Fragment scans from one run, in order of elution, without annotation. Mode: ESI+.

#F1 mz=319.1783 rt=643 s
79.0552:8 81.0704:9 85.0636:10 91.0539:8 93.0713:17 95.0837:14 99.0412:8 105.0693:28 117.0747:14 119.0514:9 119.0844:15 121.0674:7 121.1055:11 129.0683:8 131.0830:16 143.0863:7 145.1037:27 147.0778:15 147.1199:10 155.0820:10 157.0999:9 159.1173:15 175.1100:8 181.1030:10 183.1173:9 195.1169:12 197.1344:100 198.1340:20 199.1446:12 215.1422:9 219.1699:9 237.1625:12 243.1324:9 255.1768:64 256.1954:8 273.1910:22

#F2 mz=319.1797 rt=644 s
71.0490:8 81.0687:13 85.0640:7 93.0708:9 95.0496:7 95.0834:10 105.0684:21 107.0847:8 109.0623:9 117.0692:8 119.0882:10 121.1030:12 131.0824:15 143.0892:8 145.1044:21 147.0828:19 147.1171:15 148.0855:9 149.0942:7 157.1008:8 161.0942:10 169.0993:7 171.1209:8 185.1334:20 189.1597:7 195.1156:9 197.1328:100 198.1375:16 213.1568:12 215.1417:12 227.1773:8 237.1639:11 243.1867:7 255.1786:34 273.1865:24 285.2164:8

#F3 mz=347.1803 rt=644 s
95.0848:10 117.0697:23 121.0645:10 121.1086:8 131.0868:32 145.1019:15 147.0810:10 147.1277:7 159.1198:22 161.0990:8 165.0538:13 169.1001:10 177.0892:8 183.1165:10 185.1316:13 187.1124:55 188.1210:8 189.0930:8 189.1275:10 191.0717:7 195.1121:9 201.1464:7 205.0889:11 205.1266:16 211.1438:14 215.1020:22 227.1689:10 233.1189:100 234.1161:10 237.1643:14 251.1719:7 255.1773:13 269.1898:10 283.1618:18 301.1756:10 329.1686:7

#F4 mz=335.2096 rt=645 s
81.0701:4 85.0650:4 95.0857:6 105.0674:2 119.0848:3 121.0651:29 122.0682:3 135.0817:4 145.1013:3 147.0813:100 148.0847:10 161.0963:4 187.1111:5 189.1301:4 197.1334:4 215.1448:3 255.1817:2 271.2050:3 273.1839:2 289.2152:7 317.2048:2

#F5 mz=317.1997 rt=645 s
81.0707:11 85.0650:4 91.0555:10 93.0725:5 95.0897:6 105.0689:13 107.0844:9 109.1032:7 117.0659:6 119.0856:8 121.0630:31 131.0875:14 132.0571:5 133.1053:10 135.0781:12 143.0860:9 145.0627:9 145.1013:18 147.0809:100 148.0798:15 149.1027:5 149.1384:5 159.1169:7 161.0946:10 161.1239:7 163.1190:4 175.1101:9 187.1126:9 187.1661:4 197.1342:31 215.1420:7 219.1685:4 237.1679:7 255.1732:18 273.1911:6 312.0917:4

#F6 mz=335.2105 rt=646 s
81.0706:5 85.0644:2 95.0857:5 119.0863:3 121.0656:21 122.0670:2 135.0812:4 147.0811:100 148.0848:11 161.0972:4 187.1131:4 189.1278:3 197.1328:2 271.2018:2 289.2193:5

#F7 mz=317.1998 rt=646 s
81.0692:18 91.0524:4 95.0517:3 95.0834:13 99.0451:6 105.0708:9 109.0996:5 117.0738:3 119.0861:9 121.0645:25 121.1208:4 122.0715:6 131.0849:6 132.0594:4 133.0996:7 135.0841:5 145.1005:8 147.0808:100 148.0836:18 159.1194:5 161.0609:3 161.0950:4 161.1331:3 169.1029:3 173.1382:4 175.1100:3 175.1351:3 185.1349:5 187.1145:4 189.1306:3 197.1306:12 201.1411:3 213.1289:3 243.1427:3 255.1733:4 273.1806:4

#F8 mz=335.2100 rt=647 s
81.0712:6 85.0647:3 95.0854:6 109.1017:2 119.0866:2 121.0649:26 122.0676:2 135.0816:4 137.1323:3 145.1004:2 147.0812:100 148.0846:10 161.0971:3 187.1122:4 189.1280:4 271.2054:2 289.2168:5

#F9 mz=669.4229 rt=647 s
147.0819:3 289.2183:5 317.2116:69 318.2148:17 335.2221:100 336.2240:20 337.2268:2

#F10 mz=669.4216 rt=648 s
147.0792:2 289.2144:5 317.2124:75 318.2131:15 335.2224:100 336.2253:17

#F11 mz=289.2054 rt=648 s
69.0690:5 81.0708:11 83.0826:4 95.0839:6 105.0858:4 107.0843:11 119.0885:16 121.0648:43 129.0650:6 131.0859:5 133.1062:4 135.0780:4 143.0983:4 145.1011:5 146.9241:4 147.0795:100 148.0885:9 155.0848:5 159.0996:4 159.1317:5 161.0926:5 161.1335:7 163.1248:7 175.1438:7 189.1240:6

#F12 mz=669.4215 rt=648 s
289.2153:5 317.2123:79 318.2155:16 335.2220:100 336.2238:19

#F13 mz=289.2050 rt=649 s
69.0696:8 81.0710:13 85.0615:8 92.0530:5 93.0725:8 95.0842:16 107.0863:6 109.1040:6 119.0868:15 121.0638:46 122.0716:5 123.0788:6 131.0855:6 132.0645:6 133.1008:7 147.0812:100 148.0800:17 159.1165:5 161.0951:7 162.1297:5 189.1778:5 208.2012:5

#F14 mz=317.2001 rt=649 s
69.0696:8 81.0699:17 85.0639:13 91.0548:5 93.0705:7 95.0846:14 105.0708:29 107.0861:7 109.1011:17 119.0847:17 121.0654:25 127.1108:6 131.0851:32 133.1019:5 135.0822:4 137.1363:6 143.0887:7 145.1032:11 147.0814:100 148.0845:9 157.1035:4 159.1170:9 161.0961:5 161.1279:4 171.1147:4 173.0957:5 175.1136:3 199.1486:5 254.0559:5 255.0654:4 273.2225:6 282.0512:10 283.0588:6 300.0637:5 301.0679:6 315.0902:11

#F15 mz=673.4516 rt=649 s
99.0790:8 109.1027:11 127.1124:100 128.1155:16 131.0862:4 145.1030:5 173.1295:3 189.0912:5 191.1054:3 199.1493:6 201.1631:3 255.2109:13 256.2166:3 265.2102:4 273.2208:67 274.2257:13 275.2253:4 283.2077:8 284.2104:3 289.2174:6 291.2324:7 292.2405:3 301.2172:88 302.2245:15 303.2249:4 317.2113:47 318.2113:24 319.2267:95 320.2325:16 321.2127:5 335.2216:82 336.2253:39 337.2378:37 338.2377:11 573.4662:3 637.5027:3

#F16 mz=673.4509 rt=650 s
81.0702:5 95.0848:4 99.0795:6 105.0713:2 109.1023:10 127.1123:100 128.1140:10 131.0857:3 145.1031:7 173.1366:3 177.0870:2 185.1318:2 255.2124:17 256.2170:4 265.1894:3 273.2204:58 274.2262:12 275.2208:3 283.2083:14 291.2348:4 299.2038:4 301.2159:88 302.2220:27 303.2272:2 317.2106:37 318.2119:11 319.2266:93 320.2271:16 321.2192:5 335.2203:59 336.2242:23 337.2380:34 338.2425:7 573.4355:2 637.4340:3

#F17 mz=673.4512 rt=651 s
99.0811:6 109.1019:8 127.1117:100 128.1167:10 131.0837:4 145.1029:4 146.1076:3 173.1341:3 187.1280:2 193.0900:3 200.1512:4 219.1623:3 245.1617:3 255.2115:14 256.2156:4 273.2217:48 274.2266:14 275.2356:3 283.2074:16 291.2333:7 299.2025:3 301.2169:86 302.2216:17 317.2101:28 317.3282:3 318.2211:9 319.2288:69 320.2297:15 321.2188:4 335.2230:34 336.2283:19 337.2362:37 337.3206:2 338.2380:7 591.4301:3 601.4262:3

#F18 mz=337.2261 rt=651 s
69.0680:4 81.0700:10 83.0839:4 85.0650:6 93.0719:5 95.0846:10 105.0716:5 107.0858:8 109.1011:6 119.0886:9 121.0655:28 122.0685:9 131.0848:13 133.1037:7 135.0811:5 135.1160:4 137.1329:5 145.1020:23 147.0810:100 148.0855:30 149.0959:4 159.1166:6 161.1003:5 163.1486:5 171.1161:5 173.1294:4 175.1107:7 185.1342:4 189.1262:7 199.1496:6 201.1283:4 201.1633:9 255.2122:5 273.2235:8 289.2147:6 301.2209:6

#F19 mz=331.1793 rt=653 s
93.0699:22 95.0857:15 105.0696:20 107.0851:31 117.0704:39 119.0838:21 131.0858:100 132.0871:12 133.1046:12 143.0873:18 145.1014:51 146.1021:13 157.1028:21 159.1163:25 163.0751:21 171.1169:16 173.0937:17 173.1331:94 174.1301:24 175.1077:11 177.0921:15 185.1322:28 186.1409:18 187.1105:23 191.1026:15 197.1312:11 201.1212:14 211.1110:18 211.1481:13 219.1409:19 229.1243:13 231.1360:20 239.1845:20 267.1770:30 285.1818:23 295.1716:13

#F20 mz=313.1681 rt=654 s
93.0712:8 95.0842:7 105.0699:18 107.0841:10 119.0471:5 119.0881:5 121.0687:8 123.0772:5 131.0873:16 133.0998:11 145.1027:14 147.0832:7 157.1074:7 159.1169:13 161.0962:5 169.1013:6 171.0910:4 171.1213:5 172.1220:5 173.0893:5 175.1091:7 183.1175:10 187.1189:5 199.1087:6 211.1116:6 217.1180:5 226.1318:6 226.1652:5 239.1747:7 251.1879:5 254.0589:26 267.1756:12 282.0535:100 283.0659:5 300.0617:35 301.0634:8

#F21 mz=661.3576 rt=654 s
131.0829:4 145.0988:4 163.0754:4 173.1355:17 177.0877:4 187.1114:3 199.1154:3 201.1245:4 211.1090:3 217.1325:3 219.1375:72 220.1422:22 231.1351:4 239.1411:3 239.1908:3 249.1561:3 251.1809:6 257.1843:3 267.1733:28 268.1726:4 269.1898:6 277.1630:3 279.1757:5 279.2470:3 285.1861:14 286.1861:4 295.1688:21 296.1831:5 297.1806:6 297.2312:4 313.1796:100 313.2983:4 314.1829:25 315.1810:3 331.1901:37 332.1952:8

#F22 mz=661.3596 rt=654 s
145.1069:5 173.1331:10 175.1063:3 175.1618:2 177.0902:4 178.0885:2 183.0231:2 187.1105:3 189.1133:2 191.1028:2 199.1320:3 201.1281:3 211.1546:2 217.1256:4 219.1385:83 220.1427:5 231.1420:3 239.1736:4 249.1631:2 257.1531:3 267.1753:26 268.1831:7 279.1768:8 285.1843:19 286.1917:6 295.1703:16 296.1706:4 297.1771:4 313.1811:100 314.1836:21 331.1913:38 332.2056:7 333.1956:4

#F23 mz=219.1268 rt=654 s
81.0703:10 91.0584:7 93.0699:13 105.0735:15 107.0866:5 117.0707:46 119.0868:18 120.0913:6 131.0863:100 132.0883:10 145.1031:32 146.1073:11 147.1152:5 158.1099:12 162.1162:5 172.1123:6 173.1352:17 174.1277:5

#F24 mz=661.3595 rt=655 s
131.0839:3 145.1027:3 163.0793:2 173.1318:11 191.1057:4 192.1029:2 201.1229:3 219.1385:65 220.1425:17 267.1746:34 267.2590:3 268.1892:3 269.1840:3 285.1846:16 286.1892:4 295.1700:15 296.1695:6 297.1903:3 313.1794:100 314.1824:18 315.1938:3 331.1900:34 332.1955:9

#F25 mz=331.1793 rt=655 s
81.0690:12 91.0543:10 93.0728:19 95.0858:20 105.0738:22 107.0875:20 117.0701:36 119.0874:17 123.0786:8 131.0866:100 132.0885:16 133.1062:9 143.0844:13 145.1038:37 157.1001:9 159.1184:22 163.0768:15 171.1208:13 173.0931:13 173.1336:94 174.1366:13 183.1241:10 185.1320:19 186.1420:11 187.1521:13 197.1346:9 201.1227:9 205.1242:9 211.1108:14 219.1414:19 231.1405:13 239.1812:13 240.1916:9 267.1799:20 285.1819:19 295.1693:14

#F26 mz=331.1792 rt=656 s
93.0725:23 95.0860:10 105.0701:31 107.0855:19 109.1015:13 117.0703:47 119.0873:36 121.0645:10 121.1011:16 131.0869:83 132.0860:10 133.1013:18 143.0843:10 145.1023:49 157.0991:29 159.1163:24 161.0963:11 163.0774:14 169.1041:10 171.1243:10 173.1326:100 174.1369:13 183.1198:14 185.0983:13 185.1335:18 187.1114:12 187.1482:10 201.1272:17 211.1102:15 219.1383:20 231.1399:13 232.1428:10 239.1846:10 249.1729:10 267.1764:26 285.1861:16

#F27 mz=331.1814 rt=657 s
91.0563:9 93.0720:39 95.0883:10 105.0701:35 106.0750:9 107.0850:28 111.0798:10 117.0706:25 119.0891:21 121.0647:41 121.1012:26 131.0858:100 132.0907:9 133.1013:14 143.0878:13 145.1005:50 147.0796:15 147.1203:13 149.0947:34 157.0997:16 159.1149:25 161.0918:9 171.1151:17 173.1310:65 174.1344:18 185.0927:8 185.1308:19 186.1382:10 187.1436:13 211.1119:12 211.1484:9 219.1347:17 239.1720:14 267.1758:13 277.1546:10 285.1857:12

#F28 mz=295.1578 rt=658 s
79.0541:19 91.0548:27 93.0706:62 94.0716:6 105.0712:50 106.0795:8 107.0876:35 108.0916:7 119.0546:5 119.0874:10 121.0665:68 121.1008:57 122.0679:7 122.1062:5 129.0741:6 131.0862:92 132.0882:8 133.0978:4 143.0911:8 147.0779:5 149.0966:100 150.1037:19 151.1066:4 155.0946:4 157.0983:8 159.0797:5 169.1000:4 171.1179:21 173.1204:5 174.0960:4 181.1068:5 199.1115:7 223.1026:4 235.1498:4 249.1729:7 277.1735:7

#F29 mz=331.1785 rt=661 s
79.0544:12 81.0708:8 91.0546:9 93.0706:54 95.0857:10 105.0704:49 107.0870:27 119.0860:18 121.0659:74 121.1024:76 123.0779:7 123.1177:6 131.0863:100 132.0894:11 143.0857:11 145.1059:8 147.0807:68 148.0861:8 149.0960:88 150.0989:8 157.1015:24 159.0809:6 159.1191:8 169.1045:6 171.1180:20 173.0948:7 173.1332:11 183.1227:5 185.0993:6 185.1290:6 199.1135:11 211.1482:5 249.1646:8 267.1771:7 277.1553:14 285.1845:5

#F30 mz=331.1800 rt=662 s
79.0547:8 81.0700:9 91.0543:7 93.0701:41 95.0854:11 105.0706:40 107.0854:31 111.0807:6 119.0859:17 121.0653:75 121.1019:49 122.1053:6 131.0861:81 132.0913:6 133.1015:7 143.0824:8 145.0995:14 147.0814:100 148.0840:17 149.0974:62 150.1009:7 157.1001:13 159.0799:9 159.1148:7 161.0963:9 171.1166:12 173.0966:8 173.1277:8 183.1152:8 185.1291:7 199.1102:7 211.1441:6 239.1796:6 267.1772:14 277.1605:8 285.1839:11

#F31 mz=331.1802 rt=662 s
79.0535:7 81.0717:7 91.0534:7 93.0700:26 95.0860:6 105.0698:21 107.0853:17 119.0856:14 121.0654:45 121.1010:29 122.0668:6 131.0860:40 132.0890:4 133.0986:7 137.0599:6 143.0867:7 145.0651:4 145.1016:12 147.0811:100 148.0846:10 149.0955:32 157.1012:8 159.0787:7 159.1144:7 161.0950:4 169.1007:4 171.1154:7 173.1015:7 183.1196:5 185.0961:5 189.0929:5 201.1296:6 239.1804:5 249.1659:4 267.1718:6 285.1860:8

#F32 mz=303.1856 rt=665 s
81.0684:16 85.0668:9 91.0609:9 93.0700:28 95.0857:25 105.0715:48 106.0753:11 107.0858:7 109.0662:7 109.0996:6 111.0787:6 116.0616:8 119.0854:39 120.0831:8 121.1022:35 122.1058:9 131.0857:100 132.0893:11 133.0976:6 139.1127:8 143.0838:30 145.1023:16 147.1156:12 157.1025:18 169.1022:7 171.1202:6 173.0933:7 175.1108:13 183.1143:20 183.1546:6 197.1297:11 199.1507:10 201.1601:7 209.1364:6 239.1832:9 267.1786:6

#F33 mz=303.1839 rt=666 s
79.0541:12 81.0706:22 85.0677:8 91.0546:13 93.0696:15 95.0882:17 97.1333:7 105.0718:78 107.0849:25 109.0672:7 111.0831:7 119.0474:10 119.0868:28 121.1018:78 122.1036:8 131.0864:100 132.0928:10 133.1008:9 139.1093:11 143.0862:44 145.1013:25 147.0800:12 147.1148:23 155.0830:9 157.1022:22 159.1185:9 165.1222:10 169.0990:14 183.1180:13 184.1213:12 197.1373:9 199.1515:11 201.2241:7 209.1268:8 239.1760:15 249.1594:10

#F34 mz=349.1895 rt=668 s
81.0704:20 93.0689:13 117.0702:22 119.0855:14 121.0676:9 131.0850:33 145.1011:31 147.0818:12 149.1325:9 157.1091:11 159.1193:31 169.1016:10 171.1170:10 173.1321:15 183.1172:14 185.1312:14 187.1124:27 187.1405:13 189.0940:11 197.1331:22 201.1282:10 211.1451:20 215.1090:15 227.2129:10 229.1056:12 229.1990:25 233.1147:14 239.1788:63 240.1832:14 257.1901:88 258.1931:17 267.1703:24 285.1839:100 286.1899:22 303.1963:43 304.1996:15

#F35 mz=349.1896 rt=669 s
81.0702:15 95.0860:13 105.0704:10 107.0861:12 109.1019:9 117.0685:17 119.0845:13 121.1034:9 131.0876:27 133.1006:10 135.1203:9 143.0851:11 145.1000:18 147.0800:9 147.1165:10 159.1173:20 169.1038:9 171.1192:13 173.1339:12 183.1218:24 187.1118:16 187.1489:10 189.0912:9 197.1366:14 211.1481:24 229.1963:34 233.1162:12 239.1804:66 240.1820:11 257.1907:100 258.1937:21 267.1747:15 285.1840:89 286.1897:20 303.1968:50 304.2001:8

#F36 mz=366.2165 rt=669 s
81.0693:11 95.0869:8 111.0832:6 117.0708:7 131.0869:24 133.1011:8 145.1003:10 149.1517:6 159.0758:7 159.1215:13 161.1115:6 165.0898:7 171.1095:8 175.1141:7 187.1144:6 187.1501:8 189.0906:10 197.1329:7 205.1134:7 211.1489:18 215.1140:7 229.1935:24 233.1185:12 239.1797:36 245.1574:6 257.1914:92 258.1921:13 267.1752:17 275.2043:22 285.1861:100 286.1921:17 289.1810:7 303.1984:75 304.2039:38 313.1778:15 331.1908:13

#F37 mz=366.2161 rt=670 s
95.0837:8 107.0854:5 121.1014:8 131.0960:8 133.0992:12 143.0913:6 145.1058:9 149.0604:6 159.0794:6 159.1167:11 171.1167:7 177.1273:6 185.1330:6 199.1481:8 211.1568:7 213.1646:7 215.1237:7 229.1551:7 229.2000:17 230.2037:6 233.1129:10 233.1706:7 239.1779:44 240.1778:12 245.1981:6 257.1889:72 258.2030:19 267.1710:12 275.2030:16 285.1859:91 286.1942:24 289.1771:6 303.1971:100 304.2022:16 313.1856:6 331.1901:6

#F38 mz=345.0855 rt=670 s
83.0986:10 109.1004:12 121.1020:9 131.0887:10 171.1352:12 183.1316:8 197.1356:9 253.1511:11 257.1851:9 284.0671:49 285.0740:10 285.1347:10 285.1870:8 312.0642:85 313.0689:25 329.0696:9 330.0745:100 331.0761:16 332.1197:9

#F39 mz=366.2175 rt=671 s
81.0704:8 121.0641:7 123.1180:8 131.0857:10 145.1016:9 147.1162:8 159.1178:10 173.0963:7 173.1397:11 177.1243:8 187.1070:8 191.0798:8 199.1431:7 205.0826:6 211.1487:12 213.1647:6 227.1797:6 229.1954:19 233.1201:10 239.1827:25 240.1741:10 243.1338:8 257.1901:71 258.1949:19 267.1711:13 271.1602:7 275.1985:14 285.1862:100 286.1925:17 289.1812:10 303.1943:83 304.1948:23 304.2408:9 305.1992:7 313.1896:6 331.1923:11

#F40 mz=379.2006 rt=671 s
93.0705:7 107.0840:11 109.1037:9 121.0653:8 123.1168:11 135.0435:97 136.0469:8 147.0829:10 147.1169:57 148.1224:13 151.1163:18 159.1133:8 161.0940:11 163.0755:31 165.1275:39 166.1343:9 175.1111:28 183.1223:9 185.0932:13 193.1226:99 194.1231:19 213.1403:13 227.1453:9 255.1700:21 256.1833:13 257.1888:10 265.1571:8 266.1620:10 273.1775:17 283.1678:47 284.1697:8 301.1807:39 302.1753:16 319.1838:8 333.2073:100 334.2057:23

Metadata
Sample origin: Eremophila pungens
MS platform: micrOTOF-Q II
Study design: Leaf extracts of 291 species and subspecies of the plant tribe Myoporeae, mainly Eremophila, were profiled by untargeted LC-MS/MS to build a molecular network of chemical diversity. Samples are grouped by phylogenetic clade, leaf traits, pollination, distribution and traditional use. Pooled QC samples are included.
Phylogenetic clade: h12
Setting: eremean
Material: leaf extract
Project: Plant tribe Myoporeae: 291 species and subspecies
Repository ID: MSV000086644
